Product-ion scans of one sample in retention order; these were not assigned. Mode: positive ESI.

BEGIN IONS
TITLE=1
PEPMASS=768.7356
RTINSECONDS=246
145.0972 23
173.0887 17
229.1550 17
263.1386 12
346.1461 11
419.1565 11
538.3076 8
546.3639 19
607.4116 14
612.2576 9
704.4536 8
711.3796 12
765.4305 8
765.5068 14
766.3704 9
766.4957 14
766.7560 10
768.7346 100
END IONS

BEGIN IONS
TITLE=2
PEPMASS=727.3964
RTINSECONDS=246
187.1429 100
188.1470 21
199.1807 13
215.1378 57
229.1538 31
263.1385 45
264.1393 13
313.1469 13
330.1676 21
412.1837 12
498.2975 21
517.2728 18
724.3971 15
724.4500 20
725.2914 13
725.3813 24
725.4288 12
727.4059 30
END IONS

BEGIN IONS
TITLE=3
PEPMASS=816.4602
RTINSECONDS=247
159.0917 18
215.1373 18
272.1747 46
297.1547 22
300.1709 32
315.1601 30
316.1662 15
371.2337 15
428.2472 32
483.2424 18
501.2502 20
517.2934 18
586.3382 30
596.3134 28
614.3261 41
615.3280 18
727.4205 18
816.4597 100
END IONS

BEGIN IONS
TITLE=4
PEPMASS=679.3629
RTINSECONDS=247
120.0785 8
136.0721 8
215.1352 9
217.1147 7
227.0992 6
229.1555 14
263.1382 20
264.1358 6
302.1508 6
349.1552 9
417.2466 6
548.3072 6
564.3109 7
671.9003 7
676.3864 9
677.3436 17
677.8464 10
679.3594 100
END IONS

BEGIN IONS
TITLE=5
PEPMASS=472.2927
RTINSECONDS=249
84.0785 23
86.0942 96
129.1016 53
132.1019 31
136.0734 66
137.0762 22
147.1119 41
229.1490 34
243.1393 48
249.1542 25
253.1623 73
270.1926 22
278.1509 100
279.0938 25
355.2824 23
356.2300 53
400.1868 22
439.2633 35
END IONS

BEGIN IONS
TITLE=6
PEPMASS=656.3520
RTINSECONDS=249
120.0793 88
159.0908 33
183.1455 25
227.1702 23
229.1171 23
229.1514 76
230.0767 100
262.1205 40
263.1377 33
314.1853 21
349.1483 70
377.1437 77
490.2335 22
526.3166 37
548.7840 38
549.2809 26
593.3593 40
656.3477 23
END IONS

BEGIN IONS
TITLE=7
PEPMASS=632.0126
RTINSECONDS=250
120.0824 12
136.0742 11
147.1124 13
187.1037 8
215.1369 12
228.1379 10
229.1514 55
249.1592 12
263.1368 14
277.1174 8
302.1156 9
316.1525 9
360.1001 8
366.2010 8
414.2061 8
498.2953 11
629.8447 10
632.0101 100
END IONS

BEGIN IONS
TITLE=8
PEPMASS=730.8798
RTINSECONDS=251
147.1094 9
187.1401 19
202.0811 27
259.1024 50
344.1916 11
372.1848 28
415.2541 20
429.2108 14
504.2780 12
505.2755 9
571.3418 19
615.2869 13
630.3376 9
699.4012 8
721.8693 10
727.3663 12
727.7159 14
730.8763 100
END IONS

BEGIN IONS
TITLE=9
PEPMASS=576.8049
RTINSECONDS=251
120.0786 50
121.0807 6
159.0898 7
219.1484 100
220.1512 14
230.0757 7
247.1436 42
248.1447 9
288.1981 8
329.1448 5
343.1621 9
361.1876 9
362.2036 13
417.2407 5
476.2130 16
564.3127 34
565.3126 14
576.8061 40
END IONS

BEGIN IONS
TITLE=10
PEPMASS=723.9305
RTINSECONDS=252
187.1438 14
229.1534 86
230.1534 12
316.1492 100
317.1529 23
401.2382 14
425.7718 27
426.2728 8
429.2323 72
430.2364 13
509.8161 60
510.3154 29
510.8224 11
539.2687 8
597.3201 14
609.8571 8
722.3809 8
723.9324 58
END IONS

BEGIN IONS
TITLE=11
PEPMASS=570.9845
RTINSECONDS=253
86.0933 26
120.0799 21
129.1008 30
136.0734 37
159.0909 26
199.1771 44
215.1379 24
227.1720 22
230.1485 24
245.1257 25
249.1584 22
258.1439 100
265.1533 27
362.2025 42
371.2217 30
393.2433 21
406.1975 19
570.9844 32
END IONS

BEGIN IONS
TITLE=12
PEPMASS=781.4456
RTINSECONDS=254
120.0793 20
183.1469 16
185.1647 22
213.1554 31
229.1518 100
243.1323 23
342.2027 86
343.2057 19
383.1909 33
441.2669 21
525.2956 17
526.3058 19
535.2881 19
553.2960 70
554.3027 17
588.3363 19
778.4328 17
781.4407 49
END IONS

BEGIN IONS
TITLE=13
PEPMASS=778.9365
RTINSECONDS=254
213.1583 22
229.1153 30
229.1534 30
342.2002 46
343.2081 26
385.2567 21
413.2715 25
441.2686 55
489.2778 29
496.3144 25
525.3005 28
553.2968 78
560.3334 34
588.3428 36
711.3386 21
776.4380 20
777.3992 21
778.9319 100
END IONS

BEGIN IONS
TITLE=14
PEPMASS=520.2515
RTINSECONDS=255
120.0776 11
129.0996 10
132.0834 4
136.0734 5
173.1290 4
187.0907 7
226.1204 5
229.1183 5
229.1516 6
230.1241 12
237.1223 15
243.1695 4
258.1223 4
263.1382 100
264.1444 10
265.1196 4
265.1464 5
382.1813 5
END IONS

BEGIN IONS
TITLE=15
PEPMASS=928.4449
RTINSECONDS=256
215.1378 5
261.1401 5
689.2952 5
759.7055 6
801.3104 5
827.4034 5
869.6312 5
906.4088 5
924.4630 5
924.9395 5
925.0093 11
925.8589 5
925.8978 8
926.0079 6
926.4228 9
926.5094 7
926.9050 5
928.4460 100
END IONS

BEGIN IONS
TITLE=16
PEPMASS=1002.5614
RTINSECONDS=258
315.1635 15
373.1857 32
428.2427 13
486.2710 19
517.2949 15
543.2877 13
630.3810 22
669.3372 28
687.3483 21
782.4183 55
783.4187 25
800.4293 35
801.4319 17
816.4619 15
895.5078 14
913.5145 39
914.5284 15
1002.5610 100
END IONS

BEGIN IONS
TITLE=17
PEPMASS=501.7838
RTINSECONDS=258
86.0939 20
159.0895 100
159.1119 31
187.1068 38
199.1829 16
203.1360 48
229.1526 16
243.1291 12
272.1737 20
297.1510 36
300.1752 30
315.1678 26
318.1808 16
373.1868 61
374.1922 15
428.2467 20
483.2297 14
486.2676 25
END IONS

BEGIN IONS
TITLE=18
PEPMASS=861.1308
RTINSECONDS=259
136.0716 14
187.1046 16
215.1358 15
344.1925 17
557.2053 24
608.3430 13
689.8086 16
732.8098 15
756.1467 13
759.4095 15
826.9221 13
855.4200 13
857.5203 14
858.4432 29
858.4750 34
859.1025 13
859.4967 19
861.1341 100
END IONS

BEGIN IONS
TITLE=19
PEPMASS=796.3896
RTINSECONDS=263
120.0776 18
203.1036 15
229.1515 100
230.1595 13
312.1912 21
334.1531 16
437.2087 34
540.2784 15
568.2375 40
568.3775 16
569.2359 14
641.3472 13
682.3597 49
683.3566 15
789.8865 15
792.3981 20
794.4000 14
794.4366 16
END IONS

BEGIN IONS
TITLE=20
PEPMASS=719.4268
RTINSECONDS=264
227.1743 11
229.1531 29
246.0885 78
359.1748 90
360.1778 19
440.2780 22
444.2603 18
458.2475 26
472.2596 65
473.2600 12
543.3337 22
553.3007 12
554.3009 17
571.3271 100
572.3313 19
716.3947 14
717.4206 16
719.4288 30
END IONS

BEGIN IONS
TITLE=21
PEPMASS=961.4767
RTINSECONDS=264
213.0837 13
244.1065 31
276.1339 24
312.1510 22
391.1760 31
408.2011 27
443.2489 100
444.2486 20
519.2300 34
520.2313 9
571.3113 15
719.3710 11
830.3756 26
831.3854 21
832.3817 8
943.4697 8
959.1542 7
961.4723 100
END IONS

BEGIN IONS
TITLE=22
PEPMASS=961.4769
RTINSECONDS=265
244.1023 9
276.1401 13
312.1536 15
391.1721 32
408.1986 22
443.2484 100
444.2535 43
457.2576 9
519.2368 27
520.2387 15
571.3021 23
587.2701 9
718.3882 13
830.3862 43
831.3789 26
832.3783 10
958.5281 10
961.4765 94
END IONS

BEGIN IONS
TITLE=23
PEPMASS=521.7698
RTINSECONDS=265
120.0787 68
159.0902 12
215.1278 16
217.1353 17
229.1547 20
245.1324 19
258.1454 13
263.1375 100
270.1876 17
279.1723 16
356.1611 11
392.2593 16
396.1882 12
417.2583 16
419.0677 11
479.2266 14
505.1826 16
512.7646 27
END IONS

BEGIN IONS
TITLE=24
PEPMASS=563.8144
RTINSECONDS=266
86.0942 100
118.0834 46
129.1044 40
159.0894 96
160.0899 39
166.0833 74
173.1252 38
188.0722 43
200.1384 33
201.1258 48
215.1348 34
229.1482 50
254.1634 39
312.1502 86
367.2287 42
375.2103 50
397.2423 41
425.2282 43
END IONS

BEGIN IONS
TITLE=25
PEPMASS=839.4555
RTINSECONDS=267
118.0786 9
120.0777 8
165.1013 8
229.1510 17
230.1560 17
244.1557 9
276.1369 10
440.2145 16
539.2772 21
695.2794 12
704.3889 12
742.5624 15
750.9619 11
783.7700 10
836.3700 13
837.3797 9
837.4585 12
839.4598 100
END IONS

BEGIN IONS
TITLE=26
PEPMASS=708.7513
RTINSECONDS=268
86.0942 78
120.0780 39
129.1017 58
186.1217 54
219.1320 82
229.1158 43
229.1505 51
242.1861 52
313.2212 38
342.1997 41
404.2487 100
405.2473 40
455.2796 58
517.3342 44
619.8616 38
625.4023 44
633.8571 52
634.3387 34
END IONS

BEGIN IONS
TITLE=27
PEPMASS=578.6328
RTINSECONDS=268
86.0954 45
102.0513 17
129.1005 15
130.0616 30
132.1021 27
136.0761 16
159.0892 100
187.0841 26
199.1783 19
244.1636 23
245.1844 28
263.1388 14
418.1908 14
531.2560 24
531.7556 23
535.2634 19
573.7953 31
574.2981 26
END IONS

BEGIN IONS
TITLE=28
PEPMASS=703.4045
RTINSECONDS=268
159.0910 17
229.1154 16
258.1099 9
263.1004 9
263.1375 100
318.1815 10
328.1849 36
329.1867 15
376.2191 20
441.2690 56
442.2714 25
450.2397 19
501.2415 10
563.3166 13
572.2222 11
631.3395 14
700.4104 12
703.4003 40
END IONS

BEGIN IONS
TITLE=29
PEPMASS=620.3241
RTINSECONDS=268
120.0773 12
207.1116 100
208.1131 19
235.1054 78
236.1074 14
288.2054 10
302.1466 43
329.1487 15
334.1745 20
417.2385 11
503.2723 14
503.7733 16
563.2399 15
564.3087 35
565.3199 20
611.8112 9
618.3135 11
620.3193 39
END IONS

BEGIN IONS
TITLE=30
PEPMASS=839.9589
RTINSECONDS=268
276.1367 14
300.1877 10
440.2166 11
441.2595 9
499.2384 9
539.2752 15
540.2885 12
571.3624 11
673.4016 10
703.3625 9
707.3477 9
717.0488 9
732.5286 11
760.4009 25
818.3902 11
837.3870 17
838.0909 16
839.9619 100
END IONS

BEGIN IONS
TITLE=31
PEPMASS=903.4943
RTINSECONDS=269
185.1622 7
263.1380 6
342.2002 8
395.2307 5
441.2793 7
477.2727 21
478.2737 11
560.3472 7
588.3430 18
589.3434 11
590.3416 5
677.3466 10
677.8417 6
796.9080 5
843.9672 5
900.4853 6
901.9379 6
903.4974 100
END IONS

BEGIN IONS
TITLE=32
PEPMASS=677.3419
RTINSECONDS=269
120.0787 54
174.0854 36
202.0807 61
219.1476 15
288.2014 23
321.1541 14
331.1390 47
349.1493 100
350.1510 26
417.2433 19
448.2170 30
564.3120 48
565.3151 21
576.8075 15
577.3051 14
668.3329 13
668.8351 17
677.3400 94
END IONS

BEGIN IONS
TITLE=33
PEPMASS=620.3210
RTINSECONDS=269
120.0769 8
207.1111 100
208.1152 6
214.1167 6
229.1169 6
235.1068 56
236.1083 6
329.1415 9
334.1728 11
335.1839 5
417.2470 7
503.2641 5
545.2325 6
563.2411 8
564.3122 33
565.3092 9
611.8210 5
620.3274 12
END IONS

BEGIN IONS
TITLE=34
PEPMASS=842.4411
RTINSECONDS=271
229.1568 6
279.1653 9
345.1648 6
389.2156 8
536.2866 8
686.8748 8
689.3445 7
689.8837 6
703.3580 9
743.0075 6
759.8989 16
760.4048 18
760.8963 15
835.5875 6
836.4219 10
840.4151 7
840.6055 6
842.4408 100
END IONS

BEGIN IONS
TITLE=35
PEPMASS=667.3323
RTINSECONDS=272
136.0754 14
173.1280 100
174.1307 9
201.1221 38
213.0832 8
231.1713 10
270.1433 7
288.1535 14
428.2841 26
443.2458 19
444.2532 7
588.7977 11
591.3476 26
592.3492 10
615.2801 8
659.6907 7
665.3716 19
665.7046 8
END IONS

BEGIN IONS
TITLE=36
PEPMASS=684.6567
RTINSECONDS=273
104.0524 14
110.0698 22
175.0768 20
203.0666 22
205.1032 15
227.1836 16
229.1568 26
247.1060 100
248.1218 18
263.1399 31
314.2164 16
328.1797 15
342.2082 14
461.2503 16
488.2485 15
661.3208 13
667.5025 18
682.3351 19
END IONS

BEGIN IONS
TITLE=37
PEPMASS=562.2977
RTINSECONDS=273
120.0776 100
121.0813 13
159.0898 10
165.0998 21
166.0854 80
187.0917 9
205.0933 13
213.1573 8
233.1688 11
259.1035 14
260.1113 9
263.1382 12
276.1318 62
398.7341 9
406.2234 9
501.2617 9
502.7870 10
524.5184 10
END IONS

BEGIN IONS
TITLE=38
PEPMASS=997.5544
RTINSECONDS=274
229.1520 7
457.2601 7
671.3184 8
742.3971 6
872.4329 7
878.4702 7
901.1225 9
928.1844 8
951.4691 8
966.9856 8
983.8981 6
984.7129 7
989.8878 7
992.8676 8
994.4590 7
994.6423 8
995.5201 13
997.5526 100
END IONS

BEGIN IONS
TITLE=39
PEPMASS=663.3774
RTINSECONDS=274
86.0915 6
120.0801 6
169.0978 10
173.1268 100
174.1288 7
201.1224 31
202.1253 7
227.1736 5
260.1941 6
428.2857 30
429.2849 8
442.2621 9
540.3077 5
588.8002 8
591.3489 30
592.3485 10
593.3547 5
659.3673 8
END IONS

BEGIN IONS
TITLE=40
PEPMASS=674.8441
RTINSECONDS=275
120.0809 14
159.0861 5
217.0750 7
263.1368 100
264.1414 11
284.1596 9
289.1860 6
302.1696 9
350.1329 12
415.1991 6
429.2305 6
512.2799 6
558.2856 5
654.3477 16
663.0725 6
672.3707 6
672.8391 5
674.8498 11
END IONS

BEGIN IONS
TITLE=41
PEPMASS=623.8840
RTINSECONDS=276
121.0817 7
157.1320 4
169.1279 4
185.1629 21
187.1400 10
197.1260 5
213.1575 14
247.1096 95
248.1101 11
263.1412 5
302.1664 4
328.1953 4
512.7017 5
528.2648 5
529.2040 4
561.2510 5
599.3848 4
622.0304 100
END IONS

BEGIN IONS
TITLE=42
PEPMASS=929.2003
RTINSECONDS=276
229.1507 12
253.1184 12
698.4030 19
733.1753 12
743.3549 19
841.4482 13
852.8385 12
862.7057 12
873.9872 12
895.9260 14
913.8821 13
925.1943 12
926.4781 12
926.6630 14
927.0073 14
927.4334 13
927.6929 100
929.1982 68
END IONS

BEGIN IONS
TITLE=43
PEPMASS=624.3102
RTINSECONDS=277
86.0974 4
110.0683 5
120.0791 4
129.1004 5
136.0758 4
159.1005 6
166.0835 4
185.1622 19
213.1578 6
247.1094 100
248.1133 9
249.1042 7
265.1510 4
328.1819 8
360.2009 7
529.2096 9
622.0307 53
624.3077 9
END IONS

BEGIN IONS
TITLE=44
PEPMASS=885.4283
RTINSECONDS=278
229.1518 23
274.1436 12
351.1993 12
363.1489 36
448.2118 17
531.2930 15
725.2792 15
749.1911 13
796.9008 16
797.3909 13
813.4169 21
832.3998 18
871.6689 13
882.4540 14
882.8120 12
883.1715 17
883.8146 13
885.4327 100
END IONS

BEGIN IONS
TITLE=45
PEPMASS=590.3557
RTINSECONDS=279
200.1369 35
201.1240 21
212.1003 38
228.1321 53
229.1181 46
280.1650 16
297.1879 13
298.1753 14
313.2239 13
325.1879 29
341.2177 55
342.2018 100
343.2067 16
440.2822 13
441.2682 24
442.2684 80
509.2703 32
555.3490 13
END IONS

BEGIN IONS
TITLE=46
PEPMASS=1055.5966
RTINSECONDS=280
301.1529 7
492.3264 9
651.4159 8
720.4243 9
721.4484 8
738.4348 23
739.4363 11
833.5093 25
834.5043 9
843.6038 6
851.5187 24
852.5177 7
852.5630 6
853.5436 8
855.4636 8
958.1960 6
967.5530 9
1055.5967 100
END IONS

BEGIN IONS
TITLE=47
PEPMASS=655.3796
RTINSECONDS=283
86.0945 21
120.0772 16
159.0883 18
212.1046 40
231.1696 21
246.0891 44
325.1857 30
341.2178 20
359.1723 100
442.2660 37
444.2618 18
458.2435 18
472.2609 45
509.2672 22
543.3365 19
554.2996 14
571.3260 44
622.3557 23
END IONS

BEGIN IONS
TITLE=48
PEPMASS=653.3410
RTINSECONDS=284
120.0798 66
136.0735 23
166.0845 20
212.1000 30
228.1340 24
229.1560 37
231.1732 21
246.0898 54
325.1856 45
341.2143 21
359.1751 100
425.2413 19
440.2839 28
442.2645 78
472.2570 70
473.2602 27
509.2700 27
571.3228 70
END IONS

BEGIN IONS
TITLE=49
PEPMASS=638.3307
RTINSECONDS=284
86.0931 12
101.9942 12
159.0907 19
228.1297 17
229.1532 100
230.1597 14
243.1350 12
261.1551 14
262.1626 11
360.2219 14
363.2119 12
374.2762 16
385.1674 11
438.1972 13
562.6088 17
567.2015 11
571.9493 11
594.3062 16
END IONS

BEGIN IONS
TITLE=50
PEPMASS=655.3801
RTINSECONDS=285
86.0941 19
212.1007 35
246.0903 58
325.1876 32
341.2162 16
359.1748 82
360.1741 32
440.2871 30
442.2655 100
443.2681 21
458.2417 33
472.2597 86
473.2602 18
509.2711 35
543.3322 18
571.3245 97
572.3305 20
622.3565 26
END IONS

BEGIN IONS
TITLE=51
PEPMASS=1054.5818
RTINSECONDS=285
419.2301 9
420.2288 6
490.3015 7
518.2932 22
519.3021 8
537.2901 7
631.3829 28
632.3821 10
647.3362 7
689.3813 6
760.4250 38
761.4310 11
762.4208 6
923.4838 42
924.4883 13
925.4937 6
1036.5778 6
1054.5854 100
END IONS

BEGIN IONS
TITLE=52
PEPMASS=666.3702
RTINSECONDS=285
86.0926 34
159.0943 29
212.1022 26
218.0976 30
246.0891 86
331.1721 25
359.1745 99
360.1720 31
442.2659 97
444.2645 30
472.2557 100
509.2703 31
554.2997 32
571.3256 99
572.3309 45
607.8325 37
622.3464 34
666.3712 76
END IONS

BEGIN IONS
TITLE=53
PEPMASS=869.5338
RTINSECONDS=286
120.0775 19
298.1751 31
310.2100 28
379.2289 30
397.2411 28
425.2361 67
473.2956 19
492.3072 17
511.3328 18
538.3276 25
539.3302 16
607.3419 25
625.3606 51
669.4200 100
670.4243 42
738.4459 41
739.4531 24
869.5339 83
END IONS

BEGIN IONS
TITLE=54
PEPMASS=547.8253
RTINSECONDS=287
120.0779 10
129.1064 7
155.0802 9
173.1254 16
183.1566 5
201.1286 9
229.1540 100
230.1563 12
232.1388 5
269.1632 6
286.1407 8
315.1639 5
349.1251 8
383.2511 5
435.7291 5
467.2707 6
468.2408 18
496.3347 8
END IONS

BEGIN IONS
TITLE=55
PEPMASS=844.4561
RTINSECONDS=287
136.0735 23
263.1389 14
286.1743 18
417.7169 100
418.2179 20
499.2443 52
499.7526 24
549.2804 16
607.8162 20
727.4008 30
727.7281 16
760.4292 34
793.1122 22
793.4387 28
793.7741 18
834.4232 93
835.4395 44
844.4540 22
END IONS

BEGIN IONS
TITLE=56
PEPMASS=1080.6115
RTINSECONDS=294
138.0534 18
157.0487 9
274.0917 24
292.0978 18
317.2085 11
766.8854 9
802.8628 11
865.6093 9
884.1479 10
975.8335 10
1002.1158 11
1005.1721 14
1007.1318 11
1020.5737 11
1071.5781 10
1076.8418 10
1078.5455 12
1080.6051 100
END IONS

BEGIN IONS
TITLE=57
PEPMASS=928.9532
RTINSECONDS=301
104.0993 13
204.0845 11
260.2028 13
564.3182 12
571.2786 13
673.3533 15
686.7612 12
716.0143 10
729.8618 10
765.9023 13
801.4118 12
858.4808 11
860.2020 12
868.7263 10
908.5713 10
925.8527 10
926.7853 10
928.9546 100
END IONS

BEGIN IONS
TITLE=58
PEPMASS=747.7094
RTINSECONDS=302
104.0504 37
201.0667 14
229.0640 15
246.0893 61
315.1083 10
333.1208 49
435.1711 16
462.1810 11
463.1671 12
480.1904 8
579.2571 10
660.3526 12
703.3629 17
741.3713 12
741.6987 24
742.0312 13
742.3627 14
747.7056 100
END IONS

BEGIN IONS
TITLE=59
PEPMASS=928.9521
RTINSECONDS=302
186.1534 5
295.1630 4
373.1868 9
417.2440 5
428.2321 4
505.2376 4
506.2622 4
564.3127 6
619.2705 4
822.4341 4
828.4383 4
844.0245 4
897.7914 4
907.4604 4
920.4767 5
926.4985 7
926.9631 5
928.9555 100
END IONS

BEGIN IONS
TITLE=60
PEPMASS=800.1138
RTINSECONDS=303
86.0945 32
173.1235 19
201.1250 21
425.2368 18
475.7799 34
476.2753 23
510.3362 16
529.2874 14
560.3063 100
560.8036 45
561.3038 32
575.8368 22
615.3270 19
615.8280 17
624.8414 21
733.4080 26
733.7321 19
800.1042 26
END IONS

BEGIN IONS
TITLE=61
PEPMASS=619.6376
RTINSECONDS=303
120.0797 54
121.0794 27
131.1140 20
175.0869 53
182.0835 33
203.0854 27
210.1646 19
260.1094 20
285.1632 19
387.1958 24
417.1985 25
445.2090 22
451.2198 27
476.2682 20
530.0399 21
564.3090 100
591.7580 22
595.3339 22
END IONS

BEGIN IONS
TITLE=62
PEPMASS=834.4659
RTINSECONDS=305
187.1067 13
229.1562 11
234.1218 20
390.1802 19
450.2346 50
451.2370 10
519.2169 20
563.3274 38
564.3255 26
662.3914 30
689.5169 13
703.4074 12
775.4061 12
775.4831 21
775.9262 20
776.4763 16
832.3907 12
834.4639 100
END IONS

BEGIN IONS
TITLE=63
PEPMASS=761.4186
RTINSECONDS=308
86.0939 17
120.0783 29
136.0713 13
166.0852 100
167.0859 14
242.1418 19
279.1714 26
295.1646 25
405.2015 16
434.2076 13
465.1885 13
486.2456 12
502.7710 32
503.2662 27
696.1680 14
755.5787 14
757.7271 16
758.3685 20
END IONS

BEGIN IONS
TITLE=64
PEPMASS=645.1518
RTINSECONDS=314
120.0824 8
129.1040 21
195.1112 12
240.1319 9
266.1263 10
401.2171 8
407.1117 19
408.1264 12
411.0926 10
412.0969 17
429.1132 8
451.1083 16
452.1414 8
454.2374 9
469.1230 54
470.1189 19
482.5471 9
645.1506 100
END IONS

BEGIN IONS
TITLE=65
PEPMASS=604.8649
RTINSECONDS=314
86.0955 15
121.1026 12
129.1009 10
228.1322 40
229.1513 100
245.1366 10
257.1218 11
257.1573 11
284.2057 11
357.1746 33
425.0860 11
442.7957 10
444.2142 10
470.2649 15
482.2677 17
552.2439 12
592.1067 10
601.7684 13
END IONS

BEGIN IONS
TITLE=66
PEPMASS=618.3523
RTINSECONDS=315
86.1054 47
101.0730 32
120.0772 43
213.0842 24
213.1585 25
229.1576 100
231.1656 70
243.1382 34
278.1870 22
329.1534 25
405.2313 32
501.9876 23
506.2593 26
536.5530 24
542.0266 25
552.8093 23
600.3478 27
616.6829 25
END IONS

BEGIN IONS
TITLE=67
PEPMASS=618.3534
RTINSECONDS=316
86.0933 27
120.0776 60
132.0953 31
185.1616 33
213.1594 75
231.1682 100
232.1689 30
234.1190 27
258.1035 27
262.1133 56
390.1688 19
405.1750 25
446.7326 33
503.2690 49
518.2581 21
519.2166 31
554.2881 20
578.1406 22
END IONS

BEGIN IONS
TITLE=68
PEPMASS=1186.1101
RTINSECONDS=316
300.0948 10
371.2475 8
401.2035 100
401.2750 10
402.2003 14
502.2461 63
503.2539 9
553.2581 8
571.2697 8
575.2892 7
589.2856 49
625.3411 8
874.4102 20
1061.5134 8
1073.3624 9
1085.0656 15
1163.5205 9
1179.5604 8
END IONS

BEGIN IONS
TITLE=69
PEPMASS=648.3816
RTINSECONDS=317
86.0945 5
202.0874 5
217.1345 12
229.1530 100
230.1554 12
287.1670 7
315.1633 7
357.1733 6
400.2466 5
428.2487 6
470.2587 9
485.2705 8
570.3579 7
598.3559 8
599.3566 7
640.3690 6
645.1463 17
646.1525 15
END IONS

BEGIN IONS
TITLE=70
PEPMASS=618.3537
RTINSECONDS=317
132.0977 37
147.0896 22
185.1635 64
213.1563 34
231.1711 100
232.1710 32
234.1196 47
243.0439 21
406.1805 23
446.7309 21
503.2729 71
519.2384 21
520.2081 20
586.3353 20
596.6300 28
607.0944 26
614.3383 30
615.6198 41
END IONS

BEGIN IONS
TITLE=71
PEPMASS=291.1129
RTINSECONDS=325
100.0493 5
103.0524 9
109.0983 11
111.1152 5
129.0986 7
131.0463 23
171.0244 6
183.0893 26
184.0862 8
197.0386 52
198.0420 15
198.0719 6
199.0480 5
208.0553 17
211.0846 100
212.0866 24
218.0632 7
260.0975 10
END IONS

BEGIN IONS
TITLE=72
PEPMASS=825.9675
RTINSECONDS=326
214.1544 11
234.1210 12
306.1468 17
372.1937 12
434.2415 50
435.2410 14
519.2119 14
547.3238 55
548.3273 26
646.3962 33
647.4020 18
666.2817 12
673.4037 11
739.9106 14
759.4664 16
760.4814 18
760.5366 12
825.9593 100
END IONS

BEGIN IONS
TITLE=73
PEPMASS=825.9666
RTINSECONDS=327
175.1081 16
234.1228 24
262.1217 26
306.1485 43
373.1570 11
390.1793 26
434.2425 77
435.2445 19
519.2214 21
547.3250 52
548.3373 18
646.4032 45
666.2925 19
738.9212 16
759.4749 30
767.4227 13
779.3807 11
825.9671 100
END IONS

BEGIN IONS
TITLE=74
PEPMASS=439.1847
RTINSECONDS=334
120.0443 9
126.0542 4
132.0410 6
144.0436 10
147.0377 4
170.0212 11
172.0278 5
188.0328 51
189.0355 5
191.0505 4
206.0436 100
206.1076 5
207.0442 15
208.9814 5
240.1279 4
347.1006 4
365.1139 11
383.1217 14
END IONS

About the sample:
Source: Homo sapiens
MS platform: maXis
Preparation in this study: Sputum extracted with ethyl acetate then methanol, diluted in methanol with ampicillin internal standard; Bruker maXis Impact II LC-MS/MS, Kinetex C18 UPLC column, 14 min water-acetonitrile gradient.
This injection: material: sputum; extract: ethyl acetate and methanol; method: Bruker maXis Impact II, C18 reversed-phase LC-MS/MS; clinical group: cystic fibrosis
Dataset: Longitudinal CF Sputum Samples
